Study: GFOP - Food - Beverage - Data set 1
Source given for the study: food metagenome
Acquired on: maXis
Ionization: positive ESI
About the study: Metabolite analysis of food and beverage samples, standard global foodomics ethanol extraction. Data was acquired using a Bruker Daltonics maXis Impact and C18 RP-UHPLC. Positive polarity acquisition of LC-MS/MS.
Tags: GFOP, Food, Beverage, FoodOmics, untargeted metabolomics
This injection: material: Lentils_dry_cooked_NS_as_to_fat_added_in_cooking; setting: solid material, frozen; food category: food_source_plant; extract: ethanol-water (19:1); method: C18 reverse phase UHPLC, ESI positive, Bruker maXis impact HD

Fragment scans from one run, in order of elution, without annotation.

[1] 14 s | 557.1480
557.1473 | 100

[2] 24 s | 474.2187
86.0976 | 11 / 132.1022 | 28
133.1053 | 3 / 136.0616 | 100
137.0668 | 7 / 138.0543 | 7
144.0661 | 3 / 152.0703 | 5
268.1039 | 44 / 269.1086 | 6

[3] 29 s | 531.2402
105.0645 | 6 / 143.1182 | 11
170.0842 | 4 / 172.0973 | 76
173.0996 | 11 / 175.1051 | 3
187.1044 | 8 / 189.1227 | 100
190.1281 | 13 / 231.0857 | 5

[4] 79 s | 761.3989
182.0574 | 4 / 210.0520 | 22
247.1473 | 2 / 269.1256 | 100
270.1282 | 12 / 389.1928 | 2
515.2184 | 2 / 515.2648 | 35
516.2680 | 7 / 517.2690 | 4

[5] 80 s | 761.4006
182.0593 | 2 / 210.0530 | 17
211.0569 | 3 / 247.1460 | 3
269.1265 | 100 / 270.1286 | 14
515.2053 | 2 / 515.2645 | 33
516.2649 | 6 / 622.0327 | 2

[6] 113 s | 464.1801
175.0735 | 41 / 201.1239 | 27
229.1203 | 46 / 247.1331 | 57
265.1454 | 100 / 287.1250 | 26
321.0984 | 33 / 339.1109 | 65
363.1110 | 42 / 449.1798 | 44

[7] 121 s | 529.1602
303.0864 | 6 / 321.0984 | 28
339.1098 | 100 / 340.1146 | 18
357.1231 | 8 / 363.1068 | 26
381.1223 | 23 / 483.1523 | 79
484.1535 | 18 / 501.1630 | 10

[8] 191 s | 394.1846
85.0307 | 5 / 99.0453 | 7
103.0400 | 30 / 127.0370 | 36
145.0489 | 14 / 394.1836 | 100

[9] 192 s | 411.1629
409.1832 | 68 / 411.1625 | 100

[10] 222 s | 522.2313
109.0282 | 3 / 287.0515 | 3
360.1877 | 3 / 375.0903 | 3
477.3053 | 5 / 504.2213 | 5
522.2321 | 100

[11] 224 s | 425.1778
119.0853 | 3 / 177.0065 | 3
203.0529 | 6 / 265.1450 | 3
315.1136 | 7 / 339.1153 | 5
425.1783 | 100

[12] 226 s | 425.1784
127.0385 | 3 / 203.0511 | 5
263.1231 | 9 / 279.0999 | 3
315.1141 | 5 / 339.1184 | 3
357.1269 | 6 / 425.1775 | 100

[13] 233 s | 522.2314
109.0298 | 5 / 145.0996 | 2
175.1430 | 5 / 191.1133 | 2
325.1197 | 3 / 340.2126 | 4
360.1856 | 4 / 504.2216 | 5
522.2311 | 100

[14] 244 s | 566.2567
147.1177 | 2 / 341.6753 | 1
344.1869 | 2 / 377.1566 | 1
506.2364 | 75 / 507.2407 | 21
508.2440 | 4 / 522.1971 | 1
566.2585 | 100

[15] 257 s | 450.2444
89.0612 | 6 / 133.0876 | 13
447.2336 | 23 / 447.7372 | 23
448.2349 | 5 / 450.2466 | 100

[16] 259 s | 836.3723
146.0594 | 9 / 192.1012 | 13
220.0955 | 12 / 310.1755 | 28
336.1563 | 9 / 455.2296 | 30
456.2277 | 9 / 674.3185 | 100
675.3223 | 38 / 836.3712 | 44

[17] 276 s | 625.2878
393.9705 | 2 / 413.9770 | 2
455.9890 | 3 / 475.9951 | 2
477.9894 | 4 / 540.0058 | 11
541.0109 | 2 / 558.0168 | 5
622.0287 | 100 / 623.0315 | 26

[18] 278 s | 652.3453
337.1087 | 10 / 458.1749 | 11
466.2122 | 13 / 490.2009 | 18
491.2004 | 11 / 492.2055 | 12
508.2107 | 20 / 509.2107 | 14
510.2228 | 9 / 652.3472 | 100

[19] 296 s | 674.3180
129.1019 | 19 / 146.0605 | 55
192.1024 | 54 / 220.0966 | 22
245.1285 | 14 / 310.1754 | 74
336.1539 | 30 / 365.1497 | 16
455.2294 | 46 / 674.3165 | 100

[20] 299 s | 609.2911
120.0808 | 83 / 121.0850 | 9
146.0604 | 22 / 177.1029 | 10
180.1379 | 51 / 208.1324 | 43
221.0917 | 100 / 222.0941 | 16
353.1866 | 8 / 428.2169 | 9

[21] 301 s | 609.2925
120.0812 | 69 / 121.0827 | 12
146.0589 | 19 / 177.1017 | 11
180.1377 | 45 / 208.1340 | 39
221.0925 | 100 / 222.0936 | 10
327.2069 | 10 / 428.2220 | 7

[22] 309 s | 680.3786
146.0599 | 7 / 147.0741 | 2
170.1544 | 3 / 198.1474 | 2
321.1536 | 3 / 438.2154 | 5
449.1848 | 4 / 466.2085 | 11
467.2133 | 4 / 680.3766 | 100

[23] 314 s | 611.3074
120.0813 | 65 / 146.0606 | 19
177.1015 | 10 / 182.1533 | 43
203.0821 | 10 / 210.1487 | 45
221.0921 | 100 / 222.0947 | 13
355.2012 | 8 / 430.2344 | 10

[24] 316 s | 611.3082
120.0809 | 62 / 146.0601 | 16
177.1022 | 8 / 182.1539 | 52
183.1558 | 8 / 210.1474 | 43
221.0916 | 100 / 222.0952 | 12
329.2226 | 9 / 430.2343 | 12

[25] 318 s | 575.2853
361.1810 | 4 / 432.1969 | 8
434.2087 | 100 / 435.2114 | 31
436.2168 | 16 / 437.2208 | 4

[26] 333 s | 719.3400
130.0502 | 35 / 146.0604 | 48
147.0762 | 100 / 180.1380 | 18
203.0815 | 53 / 208.1331 | 22
236.1070 | 13 / 293.1278 | 19
310.1417 | 16 / 410.2069 | 20

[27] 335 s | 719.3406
130.0509 | 33 / 146.0603 | 44
147.0759 | 100 / 180.1382 | 13
203.0829 | 41 / 208.1315 | 17
293.1252 | 20 / 310.1422 | 16
410.2102 | 17 / 719.3391 | 14

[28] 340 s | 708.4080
146.0601 | 6 / 198.1846 | 3
285.1335 | 3 / 321.1559 | 3
438.2136 | 3 / 466.2090 | 11
467.2115 | 3 / 705.4051 | 7
706.4076 | 2 / 708.4082 | 100

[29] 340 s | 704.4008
146.0603 | 30 / 222.1852 | 13
310.1760 | 46 / 336.1560 | 20
395.2333 | 11 / 455.2292 | 39
456.2325 | 11 / 466.2089 | 13
702.3874 | 17 / 704.4020 | 100

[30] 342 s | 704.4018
129.1021 | 12 / 146.0600 | 39
222.1850 | 19 / 290.1493 | 11
310.1760 | 57 / 336.1553 | 24
395.2330 | 14 / 455.2291 | 41
456.2324 | 12 / 704.4018 | 100

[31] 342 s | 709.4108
146.0589 | 17 / 198.1854 | 7
310.1764 | 6 / 311.1783 | 6
438.2118 | 7 / 456.2323 | 7
466.2079 | 26 / 706.4083 | 31
707.4098 | 9 / 709.4108 | 100

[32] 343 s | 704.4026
129.1017 | 9 / 146.0597 | 34
222.1852 | 19 / 274.1545 | 8
310.1762 | 49 / 336.1545 | 24
395.2335 | 14 / 455.2282 | 41
456.2311 | 10 / 704.4016 | 100

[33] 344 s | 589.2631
146.0598 | 8 / 184.1339 | 3
203.0809 | 4 / 325.1889 | 8
402.1698 | 4 / 426.1999 | 27
427.2032 | 6 / 561.2658 | 11
562.2696 | 5 / 589.2629 | 100

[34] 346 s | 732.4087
146.0596 | 6 / 222.1858 | 5
285.1350 | 3 / 321.1575 | 3
438.2140 | 4 / 449.1827 | 3
466.2092 | 14 / 467.2116 | 4
730.3932 | 3 / 732.4088 | 100

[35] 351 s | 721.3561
130.0515 | 25 / 146.0610 | 35
147.0767 | 100 / 182.1533 | 15
203.0818 | 40 / 293.1303 | 20
310.1444 | 17 / 355.2025 | 15
412.2208 | 15 / 629.2310 | 28

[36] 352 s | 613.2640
203.0794 | 2 / 349.1884 | 10
375.1660 | 4 / 408.1674 | 2
450.1980 | 16 / 451.2063 | 6
585.2650 | 12 / 586.2796 | 4
611.2551 | 7 / 613.2652 | 100

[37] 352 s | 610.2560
349.1844 | 63 / 448.1872 | 26
450.2013 | 100 / 451.2030 | 29
585.2679 | 62

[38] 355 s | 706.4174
129.1026 | 10 / 146.0601 | 31
224.2010 | 12 / 274.1556 | 9
310.1763 | 48 / 336.1553 | 20
397.2494 | 16 / 455.2296 | 37
456.2319 | 11 / 706.4176 | 100

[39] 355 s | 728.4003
146.0603 | 17 / 151.1122 | 44
222.1866 | 26 / 250.1784 | 15
285.1387 | 9 / 321.1528 | 6
466.2087 | 43 / 467.2042 | 6
725.4367 | 10 / 728.3995 | 100

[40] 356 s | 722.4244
72.0825 | 2 / 146.0603 | 5
212.2004 | 3 / 240.1994 | 3
285.1349 | 4 / 321.1590 | 2
438.2152 | 3 / 449.1882 | 2
466.2104 | 10 / 722.4235 | 100

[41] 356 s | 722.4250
146.0590 | 9 / 321.1505 | 4
449.1816 | 5 / 466.2097 | 13
467.2097 | 4 / 722.4235 | 100

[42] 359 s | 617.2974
413.9771 | 8 / 455.9866 | 9
460.1847 | 46 / 461.1884 | 17
475.9965 | 9 / 477.9898 | 22
492.2133 | 100 / 493.2180 | 39
540.0063 | 51 / 558.0172 | 14

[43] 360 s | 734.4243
146.0600 | 5 / 224.2004 | 4
285.1347 | 2 / 321.1551 | 2
438.2139 | 3 / 449.1832 | 2
466.2091 | 11 / 467.2123 | 3
483.2365 | 2 / 734.4245 | 100

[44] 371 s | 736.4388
146.0601 | 4 / 226.2157 | 2
285.1348 | 2 / 321.1581 | 3
438.2141 | 2 / 449.1826 | 1
466.2088 | 11 / 467.2132 | 3
483.2361 | 1 / 736.4389 | 100

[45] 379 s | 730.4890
280.2630 | 8 / 281.2682 | 2
298.2745 | 13 / 299.2785 | 3
316.2847 | 100 / 317.2881 | 20
318.2911 | 2 / 437.1924 | 2

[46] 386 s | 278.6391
86.0964 | 11 / 124.9998 | 62
136.9330 | 13 / 180.9556 | 12
181.0234 | 20 / 184.0725 | 100
190.9631 | 10 / 198.9678 | 19
216.9770 | 18 / 240.0985 | 30

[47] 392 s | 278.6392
104.1074 | 33 / 112.9926 | 24
131.0030 | 24 / 136.9323 | 29
154.9418 | 25 / 172.9514 | 27
184.0720 | 100 / 198.9674 | 31
216.9770 | 42 / 277.1357 | 56

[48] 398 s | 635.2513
333.0768 | 2 / 377.0872 | 4
386.0899 | 2 / 455.1879 | 23
455.6880 | 7 / 456.1934 | 4
473.1965 | 100 / 474.2017 | 20
475.1992 | 5 / 635.2507 | 12

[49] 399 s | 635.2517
337.1078 | 2 / 454.1697 | 2
455.1845 | 11 / 455.6909 | 4
456.1842 | 2 / 473.1991 | 100
474.1992 | 21 / 475.2034 | 4
635.2536 | 10

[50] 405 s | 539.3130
86.0984 | 9 / 104.1083 | 12
146.9821 | 100 / 184.0743 | 15
240.0984 | 19 / 337.2743 | 88
338.2763 | 13 / 359.2575 | 9
483.2483 | 70 / 484.2538 | 10

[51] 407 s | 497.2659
184.0717 | 5 / 337.2043 | 10
337.2733 | 24 / 338.2736 | 5
439.2214 | 9 / 455.1883 | 10
457.2323 | 57 / 458.2341 | 7
473.1985 | 100 / 474.2021 | 22

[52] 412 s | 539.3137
104.1077 | 50 / 146.9814 | 17
337.2056 | 7 / 337.2737 | 15
473.1988 | 13 / 483.2486 | 100
484.2510 | 15 / 502.3279 | 13
537.3017 | 8 / 539.3114 | 10

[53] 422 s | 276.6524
104.1079 | 50 / 124.9976 | 28
131.0020 | 39 / 154.9437 | 52
167.0854 | 31 / 172.9493 | 28
184.0728 | 100 / 198.9674 | 31
216.9775 | 52 / 228.9772 | 36

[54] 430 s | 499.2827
104.1076 | 20 / 184.0734 | 100
236.1500 | 86 / 237.1531 | 11
313.2738 | 12 / 339.2895 | 18
459.2510 | 32 / 475.2119 | 27
480.3691 | 19 / 496.3360 | 14

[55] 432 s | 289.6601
104.1077 | 40 / 125.0015 | 28
184.0737 | 100 / 196.9294 | 17
214.9405 | 47 / 228.9786 | 18
237.9925 | 23 / 240.1006 | 21
256.0038 | 55 / 274.0146 | 23

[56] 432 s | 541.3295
104.1078 | 46 / 146.9818 | 16
184.0736 | 5 / 339.2896 | 23
475.2136 | 7 / 485.2643 | 100
486.2675 | 16 / 504.3446 | 13
511.7922 | 6 / 541.3301 | 11

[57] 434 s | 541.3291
104.1074 | 50 / 146.9817 | 15
184.0730 | 6 / 339.2887 | 19
475.2124 | 7 / 485.2643 | 100
486.2662 | 14 / 504.3456 | 11
511.7902 | 6 / 541.3270 | 10

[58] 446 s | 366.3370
95.0880 | 7 / 107.0856 | 3
109.1023 | 7 / 131.0811 | 5
307.2624 | 100 / 308.2684 | 13
309.2685 | 5 / 366.3359 | 17

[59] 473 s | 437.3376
105.0658 | 13 / 129.1014 | 26
155.0109 | 7 / 157.0968 | 14
158.0810 | 100 / 159.0843 | 8
175.1076 | 48 / 313.2742 | 18
349.2849 | 9 / 350.2695 | 9

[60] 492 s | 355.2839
95.0851 | 5 / 149.1320 | 5
317.1744 | 18 / 335.1911 | 25
355.2823 | 100
